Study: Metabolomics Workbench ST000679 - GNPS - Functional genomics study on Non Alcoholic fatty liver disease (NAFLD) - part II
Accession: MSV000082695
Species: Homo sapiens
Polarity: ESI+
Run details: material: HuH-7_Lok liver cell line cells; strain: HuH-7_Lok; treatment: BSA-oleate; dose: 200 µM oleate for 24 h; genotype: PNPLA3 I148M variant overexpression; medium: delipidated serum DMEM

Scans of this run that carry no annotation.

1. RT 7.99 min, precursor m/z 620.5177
High (above 50% of base peak): m/z 602.586
Mid (15-50%): m/z 236.237	264.268	584.578
Low (below 15%): m/z 224.237	254.248	282.278	572.578

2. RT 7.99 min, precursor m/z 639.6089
High (above 50% of base peak): m/z 339.289	340.293	604.536
Mid (15-50%): m/z 622.548
Low (below 15%): m/z 603.533

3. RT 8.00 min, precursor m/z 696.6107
High (above 50% of base peak): m/z 581.543	678.628
Mid (15-50%): m/z 102.093	102.126	264.265	577.524	581.505	660.606	678.589	679.544

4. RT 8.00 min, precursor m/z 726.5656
High (above 50% of base peak): m/z 644.530	726.564
Mid (15-50%): m/z 685.439
Low (below 15%): m/z 381.282	381.303	649.512	666.452	666.496	709.565

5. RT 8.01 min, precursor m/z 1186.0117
High (above 50% of base peak): m/z 617.511
Mid (15-50%): m/z 591.494	1186.019
Low (below 15%): m/z 591.521	616.576	618.508	645.539

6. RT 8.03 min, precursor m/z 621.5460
High (above 50% of base peak): m/z 339.289	603.584	621.550
Mid (15-50%): m/z 236.237	237.241
Low (below 15%): m/z 254.248	264.268	265.265	573.578	585.580

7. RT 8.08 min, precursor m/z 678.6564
High (above 50% of base peak): m/z 678.650
Mid (15-50%): m/z 379.286
Low (below 15%): m/z 59.063	340.290	355.284	381.298	601.515	643.557	661.454	661.551

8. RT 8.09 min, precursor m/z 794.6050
High (above 50% of base peak): m/z 794.598
Mid (15-50%): m/z 653.545
Low (below 15%): m/z 132.138	349.345	361.273	367.315	434.337	484.290	549.483	735.508

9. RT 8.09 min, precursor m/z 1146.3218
High (above 50% of base peak): m/z 1146.326
Low (below 15%): m/z 281.051	341.018	355.070	371.101	429.091	445.120	503.109	519.138	1111.295

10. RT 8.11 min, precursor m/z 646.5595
High (above 50% of base peak): m/z 628.601
Mid (15-50%): m/z 262.253	610.591
Low (below 15%): m/z 250.253	264.268	280.263	598.591

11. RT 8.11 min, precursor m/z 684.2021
High (above 50% of base peak): m/z 684.203
Mid (15-50%): m/z 341.017	429.088
Low (below 15%): m/z 147.063	207.033	221.084	266.999	281.049	355.070	400.981

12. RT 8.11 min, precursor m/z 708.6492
High (above 50% of base peak): m/z 708.643
Mid (15-50%): m/z 88.113	663.453
Low (below 15%): m/z 88.077	184.076	336.183	551.325	603.587	607.397	673.594

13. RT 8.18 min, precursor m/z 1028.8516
High (above 50% of base peak): m/z 391.284	603.533	638.571
Mid (15-50%): m/z 339.288	1028.854
Low (below 15%): m/z 149.020	279.162	308.291	313.278	621.548

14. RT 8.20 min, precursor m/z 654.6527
High (above 50% of base peak): m/z 654.643
Low (below 15%): m/z 59.063	264.267	340.294	354.298	381.295	619.544	619.562	636.630	637.316

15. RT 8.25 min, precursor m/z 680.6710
High (above 50% of base peak): m/z 663.454
Mid (15-50%): m/z 495.265	551.327	607.391
Low (below 15%): m/z 439.203

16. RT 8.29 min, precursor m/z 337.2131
High (above 50% of base peak): m/z 59.062	337.212
Low (below 15%): m/z 279.091

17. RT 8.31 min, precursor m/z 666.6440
High (above 50% of base peak): m/z 631.558
Mid (15-50%): m/z 341.303	342.309	364.292	648.631	649.566
Low (below 15%): m/z 340.292	343.312	363.288	365.299

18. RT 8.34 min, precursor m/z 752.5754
High (above 50% of base peak): m/z 453.355	670.540	670.570
Mid (15-50%): m/z 88.113	479.366	479.388	577.510	577.532	670.614	735.649

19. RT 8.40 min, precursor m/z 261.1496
High (above 50% of base peak): m/z 98.975
Mid (15-50%): m/z 99.981	141.007	159.998	226.177
Low (below 15%): m/z 140.002	158.988	159.000	177.079	226.161

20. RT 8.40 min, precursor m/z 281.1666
High (above 50% of base peak): m/z 149.022	150.026	151.028
Mid (15-50%): m/z 281.164
Low (below 15%): m/z 121.027	123.033	206.088	207.092

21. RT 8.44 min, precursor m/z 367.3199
High (above 50% of base peak): m/z 367.321
Mid (15-50%): m/z 88.113
Low (below 15%): m/z 69.072	89.116	95.087	121.103	149.135	275.271	293.285	322.310

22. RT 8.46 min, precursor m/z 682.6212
High (above 50% of base peak): m/z 382.304	383.307	605.542
Mid (15-50%): m/z 381.301	665.460
Low (below 15%): m/z 59.063	553.338	604.536	609.401	665.559

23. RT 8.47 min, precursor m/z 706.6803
High (above 50% of base peak): m/z 706.682
Mid (15-50%): m/z 59.063
Low (below 15%): m/z 184.073	264.269	630.618	648.636	704.425

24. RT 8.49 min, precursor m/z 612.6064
High (above 50% of base peak): m/z 264.268	612.606
Mid (15-50%): m/z 313.273	339.288	577.515
Low (below 15%): m/z 595.526

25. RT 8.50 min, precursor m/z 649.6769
High (above 50% of base peak): m/z 631.621
Mid (15-50%): m/z 264.268	265.272	613.612
Low (below 15%): m/z 252.269	253.272	282.279	283.282	367.320	601.611

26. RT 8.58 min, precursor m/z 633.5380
High (above 50% of base peak): m/z 615.624
Mid (15-50%): m/z 266.283	267.287
Low (below 15%): m/z 284.293	285.296	367.371

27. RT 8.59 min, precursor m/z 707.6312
High (above 50% of base peak): m/z 59.062	381.298	382.303	408.325	606.620	630.553
Mid (15-50%): m/z 407.319	410.333	602.521	644.633

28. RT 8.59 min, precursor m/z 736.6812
High (above 50% of base peak): m/z 88.113	701.581
Mid (15-50%): m/z 179.002	431.288	630.616	631.619	654.608	654.626	663.646	719.585

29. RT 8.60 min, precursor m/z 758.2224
High (above 50% of base peak): m/z 758.224
Mid (15-50%): m/z 281.052
Low (below 15%): m/z 147.065	184.074	221.084	341.018	355.070	415.038	429.088	503.109

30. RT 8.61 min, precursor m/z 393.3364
High (above 50% of base peak): m/z 149.023	150.025
Mid (15-50%): m/z 151.028	393.335
Low (below 15%): m/z 167.031	168.037	169.039	279.161	280.158	281.167

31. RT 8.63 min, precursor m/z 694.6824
High (above 50% of base peak): m/z 579.534	659.587
Mid (15-50%): m/z 677.601
Low (below 15%): m/z 339.293	340.293	341.298	394.337	395.342	423.358	676.663

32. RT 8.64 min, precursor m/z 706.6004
High (above 50% of base peak): m/z 706.597
Mid (15-50%): m/z 381.300
Low (below 15%): m/z 59.062	184.072	355.281	407.311	409.327	629.551	689.555	689.583

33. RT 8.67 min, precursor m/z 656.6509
High (above 50% of base peak): m/z 439.378	656.650
Mid (15-50%): m/z 411.350	467.409	621.574
Low (below 15%): m/z 183.174	309.047	383.321	495.434	591.374

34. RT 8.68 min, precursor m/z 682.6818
High (above 50% of base peak): m/z 682.680
Mid (15-50%): m/z 665.460
Low (below 15%): m/z 59.063	383.317	496.266	497.272	553.321	609.400	647.586	665.588

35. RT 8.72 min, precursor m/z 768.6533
High (above 50% of base peak): m/z 627.534
Mid (15-50%): m/z 768.646
Low (below 15%): m/z 339.288	341.309	751.629

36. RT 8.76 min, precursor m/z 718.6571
High (above 50% of base peak): m/z 683.597	701.607
Mid (15-50%): m/z 339.289	419.351
Low (below 15%): m/z 345.314	367.318	391.320	577.518	603.534

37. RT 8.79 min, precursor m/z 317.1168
High (above 50% of base peak): m/z 317.115
Mid (15-50%): m/z 256.966
Low (below 15%): m/z 88.113	98.975	234.118	275.157	282.246	299.167	300.175	300.257

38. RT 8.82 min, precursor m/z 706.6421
High (above 50% of base peak): m/z 671.600
Mid (15-50%): m/z 184.072	383.316	629.544	647.564	648.566	689.612
Low (below 15%): m/z 405.301	407.350	689.579

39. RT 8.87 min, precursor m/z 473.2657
High (above 50% of base peak): m/z 473.270
Mid (15-50%): m/z 59.062	413.264
Low (below 15%): m/z 88.112	195.033	301.133

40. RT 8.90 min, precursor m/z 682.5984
High (above 50% of base peak): m/z 665.459	682.607
Mid (15-50%): m/z 383.315	409.333	577.520
Low (below 15%): m/z 381.305	497.275	553.339	605.563	609.393

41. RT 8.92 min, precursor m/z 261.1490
High (above 50% of base peak): m/z 98.976
Mid (15-50%): m/z 99.980	141.007	158.999	159.032	201.066
Low (below 15%): m/z 140.002	160.012	174.098	201.021

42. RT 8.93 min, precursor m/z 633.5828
High (above 50% of base peak): m/z 264.268	265.272
Mid (15-50%): m/z 615.625
Low (below 15%): m/z 252.268	253.271	282.280	283.283	369.392	603.622	631.593

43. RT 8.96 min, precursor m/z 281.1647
High (above 50% of base peak): m/z 149.023	150.026	151.028
Mid (15-50%): m/z 207.091	281.164
Low (below 15%): m/z 121.027	123.034	205.088	206.089

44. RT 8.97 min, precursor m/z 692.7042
High (above 50% of base peak): m/z 413.266	414.269	692.700
Mid (15-50%): m/z 301.140	302.146	577.518
Low (below 15%): m/z 59.062	657.572	674.675	675.578

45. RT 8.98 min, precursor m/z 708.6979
High (above 50% of base peak): m/z 409.330	708.694
Mid (15-50%): m/z 603.534
Low (below 15%): m/z 59.063	381.298	383.313	407.314	465.391	631.561	691.591

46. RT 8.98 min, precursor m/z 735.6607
High (above 50% of base peak): m/z 184.072
Mid (15-50%): m/z 59.062	382.301	410.335	436.357	438.365	519.446	630.519	658.585	718.609

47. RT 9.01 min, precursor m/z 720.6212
High (above 50% of base peak): m/z 685.613
Mid (15-50%): m/z 421.367
Low (below 15%): m/z 339.289	367.321	393.340	447.383	703.624

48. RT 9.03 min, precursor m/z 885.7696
High (above 50% of base peak): m/z 586.482	603.534
Mid (15-50%): m/z 575.505
Low (below 15%): m/z 248.199	614.522	713.578	755.579	769.595	867.694	868.730

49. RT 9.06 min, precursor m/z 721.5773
High (above 50% of base peak): m/z 721.572
Mid (15-50%): m/z 686.616
Low (below 15%): m/z 59.063	339.290	341.309	342.311	397.274	419.350	420.356	704.625

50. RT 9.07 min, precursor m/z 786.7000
High (above 50% of base peak): m/z 184.073	786.699
Low (below 15%): m/z 88.112	601.510	726.589

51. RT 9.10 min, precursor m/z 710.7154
High (above 50% of base peak): m/z 493.423	710.710
Mid (15-50%): m/z 411.346	439.376	465.393	467.410	521.453
Low (below 15%): m/z 59.062	675.626	693.607

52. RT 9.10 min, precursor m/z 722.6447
High (above 50% of base peak): m/z 423.350	722.634
Mid (15-50%): m/z 603.536
Low (below 15%): m/z 59.063	522.524	607.562	631.563	687.633	705.487	705.610

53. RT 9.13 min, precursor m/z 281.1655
High (above 50% of base peak): m/z 149.022	150.026	151.027
Mid (15-50%): m/z 207.091	281.167
Low (below 15%): m/z 121.028	205.084	206.088

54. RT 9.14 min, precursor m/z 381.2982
High (above 50% of base peak): m/z 102.128
Mid (15-50%): m/z 103.131
Low (below 15%): m/z 60.084	103.085	260.964	279.147

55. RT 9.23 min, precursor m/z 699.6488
High (above 50% of base peak): m/z 664.625
Mid (15-50%): m/z 313.278	314.276	425.389	426.387	454.408	482.436	680.626	682.635
Low (below 15%): m/z 601.514

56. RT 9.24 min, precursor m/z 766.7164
High (above 50% of base peak): m/z 625.518	681.623
Low (below 15%): m/z 59.062	88.113	339.288	493.400	578.534	704.602	723.501	749.696

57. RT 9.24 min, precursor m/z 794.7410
High (above 50% of base peak): m/z 653.549
Mid (15-50%): m/z 88.113	132.138	549.492	577.522	758.605
Low (below 15%): m/z 523.467	734.576	756.626	759.661

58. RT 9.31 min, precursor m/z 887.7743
High (above 50% of base peak): m/z 887.766
Mid (15-50%): m/z 577.518	588.500
Low (below 15%): m/z 587.497	604.545	605.552	614.516	869.732	870.712	870.745

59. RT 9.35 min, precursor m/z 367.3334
High (above 50% of base peak): m/z 88.113
Mid (15-50%): m/z 89.116	367.336
Low (below 15%): m/z 322.312

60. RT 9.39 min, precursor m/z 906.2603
High (above 50% of base peak): m/z 906.259
Mid (15-50%): m/z 429.088
Low (below 15%): m/z 221.083	281.051	295.103	341.017	355.069	503.109	603.532	889.235
